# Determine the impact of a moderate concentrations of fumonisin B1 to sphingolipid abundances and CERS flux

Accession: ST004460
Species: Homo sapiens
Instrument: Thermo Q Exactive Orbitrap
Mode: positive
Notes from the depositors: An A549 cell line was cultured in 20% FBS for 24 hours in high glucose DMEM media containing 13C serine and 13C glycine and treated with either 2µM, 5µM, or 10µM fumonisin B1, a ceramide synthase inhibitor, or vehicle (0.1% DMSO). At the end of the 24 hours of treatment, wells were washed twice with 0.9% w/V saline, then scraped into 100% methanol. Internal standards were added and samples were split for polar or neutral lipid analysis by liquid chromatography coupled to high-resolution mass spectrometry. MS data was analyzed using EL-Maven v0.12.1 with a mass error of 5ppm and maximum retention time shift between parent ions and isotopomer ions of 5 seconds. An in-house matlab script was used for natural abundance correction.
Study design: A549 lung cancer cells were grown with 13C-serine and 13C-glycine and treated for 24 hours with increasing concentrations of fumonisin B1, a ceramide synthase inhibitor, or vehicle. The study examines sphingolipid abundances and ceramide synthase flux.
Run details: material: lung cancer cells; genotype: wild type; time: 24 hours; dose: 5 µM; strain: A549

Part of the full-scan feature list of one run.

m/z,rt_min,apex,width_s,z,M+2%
811.533,10.81,8.8e5,4,1,-
835.520,10.81,8.3e5,5,1,-
739.506,10.81,7.7e5,5,1,-
748.572,10.81,2.8e5,4,-,-
736.513,10.81,2.5e5,5,-,-
638.608,10.81,2.4e5,5,-,-
972.802,10.81,2.3e5,19,1,-
934.578,10.81,2.3e5,4,-,-
896.771,10.81,1.6e5,8,-,-
810.528,10.81,1.0e6,6,-,-
845.554,10.81,4.1e5,4,-,-
513.476,10.81,3.7e5,19,-,-
858.280,10.81,3.6e5,4,-,-
760.302,10.81,2.7e5,18,-,-
867.536,10.81,1.9e5,3,-,-
750.564,10.81,1.9e5,3,-,-
832.510,10.81,1.6e5,10,-,-
777.538,10.82,7.5e5,8,-,-
627.362,10.82,7.2e5,7,-,-
772.302,10.82,5.1e5,4,-,-
585.524,10.82,4.2e5,5,1,-
741.528,10.82,2.6e5,4,-,-
738.505,10.82,2.6e5,6,-,-
619.566,10.82,2.4e5,8,-,-
778.637,10.82,2.3e5,13,-,-
671.384,10.82,2.2e5,3,-,-
584.525,10.82,2.0e5,6,-,-
537.277,10.82,1.6e5,3,-,-
709.610,10.83,1.2e6,5,-,-
666.428,10.83,1.1e6,5,1,12
628.366,10.83,4.9e5,6,-,-
790.313,10.83,4.8e5,4,-,-
750.505,10.83,3.5e5,5,-,-
807.558,10.83,3.0e5,11,-,-
798.529,10.83,2.6e5,7,-,-
774.528,10.83,2.1e5,6,-,-
734.510,10.83,1.8e5,4,-,-
621.582,10.83,1.7e5,5,-,-
801.539,10.84,8.6e5,5,1,-
1024.679,10.84,5.1e5,4,-,-
593.339,10.84,5.0e5,4,1,-
756.554,10.84,4.4e5,5,-,-
771.527,10.84,3.0e5,4,1,-
648.140,10.84,2.1e5,3,-,-
718.529,10.84,1.9e5,5,-,-
645.393,10.84,1.6e5,3,-,-
878.576,10.85,2.0e6,5,1,-
883.531,10.85,8.4e5,5,1,-
861.550,10.85,7.1e5,5,1,-
469.365,10.85,4.7e5,4,-,-
724.321,10.85,2.6e5,4,-,-
1696.068,10.85,2.1e5,4,-,-
875.504,10.85,2.0e5,3,-,-
668.465,10.86,6.9e5,5,1,28
688.528,10.86,5.0e5,4,-,-
786.529,10.86,4.0e5,14,-,-
974.269,10.86,2.3e5,10,-,-
559.494,10.86,2.1e5,20,-,-
921.547,10.86,2.0e5,3,-,-
789.539,10.87,1.6e6,15,-,-
512.472,10.87,1.0e6,23,-,-
1025.682,10.87,3.1e5,3,-,-
447.347,10.87,3.0e5,11,-,-
1541.065,10.87,2.9e5,4,-,-
1600.919,10.87,2.8e5,4,-,-
1691.118,10.87,2.8e5,2,1,-
644.389,10.87,2.2e5,7,-,-
907.611,10.88,1.0e6,5,1,25
916.591,10.88,7.5e5,5,1,-
1577.935,10.88,4.4e5,4,-,-
881.512,10.88,4.3e5,4,-,-
756.702,10.88,4.1e5,20,-,-
1602.081,10.88,8.9e5,4,1,46
639.535,10.88,7.7e5,5,1,-
657.235,10.88,6.9e5,6,-,-
888.596,10.88,4.5e5,6,-,-
1212.803,10.88,4.4e5,4,1,-
1594.962,10.88,4.3e5,3,1,-
891.302,10.88,3.3e5,5,-,-
664.492,10.88,2.6e5,11,-,-
800.462,10.88,2.6e5,2,-,-
730.255,10.88,2.4e5,4,-,-
791.544,10.88,2.4e5,7,-,-
366.139,10.88,2.2e5,4,-,-
789.471,10.89,1.3e6,5,2,-
728.296,10.89,4.1e5,5,-,-
1624.066,10.89,3.7e5,4,1,-
899.565,10.89,3.6e5,5,1,-
723.592,10.89,3.3e5,5,-,-
722.589,10.89,2.8e5,3,-,-
1599.917,10.89,2.7e5,6,-,-
579.590,10.89,2.3e5,4,-,-
773.317,10.89,2.3e5,3,-,-
789.300,10.89,2.1e5,4,-,-
699.542,10.89,2.0e5,2,-,-
1599.069,10.89,1.8e5,5,1,-
1530.070,10.90,1.5e6,5,1,38
611.540,10.90,6.7e5,4,1,-
809.502,10.90,5.4e5,5,-,-
871.570,10.90,5.0e5,5,1,-
